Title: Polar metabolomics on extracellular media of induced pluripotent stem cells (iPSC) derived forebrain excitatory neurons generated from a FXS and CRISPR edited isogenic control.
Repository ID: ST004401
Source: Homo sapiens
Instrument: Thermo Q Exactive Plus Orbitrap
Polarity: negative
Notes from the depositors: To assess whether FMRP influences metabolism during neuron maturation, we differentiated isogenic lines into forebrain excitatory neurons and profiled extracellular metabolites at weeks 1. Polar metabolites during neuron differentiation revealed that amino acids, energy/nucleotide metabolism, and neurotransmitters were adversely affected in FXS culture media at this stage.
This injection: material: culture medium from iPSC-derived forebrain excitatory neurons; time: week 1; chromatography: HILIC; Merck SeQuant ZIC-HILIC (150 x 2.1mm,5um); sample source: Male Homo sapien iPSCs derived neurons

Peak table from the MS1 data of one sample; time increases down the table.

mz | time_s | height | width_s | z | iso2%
170.081 | 293 | 4.8e4 | 27 | - | -
164.003 | 294 | 1.9e5 | 6 | - | -
391.126 | 294 | 1.1e5 | 21 | 1 | -
72.008 | 294 | 9.8e4 | 11 | - | -
265.148 | 294 | 8.8e4 | 21 | - | -
221.154 | 294 | 6.6e4 | 111 | - | -
223.109 | 294 | 3.3e4 | 16 | - | -
306.058 | 296 | 2.2e5 | 14 | 1 | -
117.020 | 296 | 1.3e5 | 4 | - | -
140.071 | 296 | 8.3e4 | 42 | - | -
144.081 | 296 | 7.8e4 | 16 | - | -
181.069 | 296 | 7.5e4 | 13 | - | -
132.867 | 296 | 7.5e4 | 10 | - | -
222.030 | 296 | 7.0e4 | 16 | - | -
238.002 | 296 | 6.9e4 | 14 | - | -
166.017 | 296 | 6.0e4 | 33 | - | -
255.088 | 296 | 5.0e4 | 26 | - | -
271.119 | 296 | 4.6e4 | 21 | - | -
229.109 | 296 | 4.3e4 | 20 | - | -
416.098 | 297 | 2.8e5 | 29 | - | -
538.194 | 297 | 1.8e5 | 16 | - | -
387.066 | 297 | 7.7e4 | 11 | - | -
369.131 | 297 | 6.6e4 | 19 | 1 | -
143.070 | 297 | 6.0e4 | 22 | - | -
199.081 | 297 | 4.3e4 | 6 | - | -
140.107 | 297 | 4.0e4 | 6 | - | -
281.992 | 297 | 3.3e4 | 7 | - | -
344.136 | 297 | 3.2e4 | 4 | - | -
170.996 | 298 | 2.7e5 | 34 | - | -
279.039 | 298 | 2.1e5 | 13 | 1 | 40
186.092 | 298 | 1.3e5 | 13 | - | -
118.065 | 298 | 1.2e5 | 17 | - | -
389.121 | 298 | 9.8e4 | 14 | 1 | -
100.932 | 298 | 7.9e4 | 9 | - | -
513.186 | 298 | 7.3e4 | 17 | 1 | -
150.041 | 298 | 6.8e4 | 14 | - | -
167.107 | 298 | 6.2e4 | 10 | - | -
171.102 | 298 | 5.9e4 | 40 | - | -
163.112 | 298 | 5.7e4 | 33 | - | -
107.049 | 298 | 5.5e4 | 7 | - | -
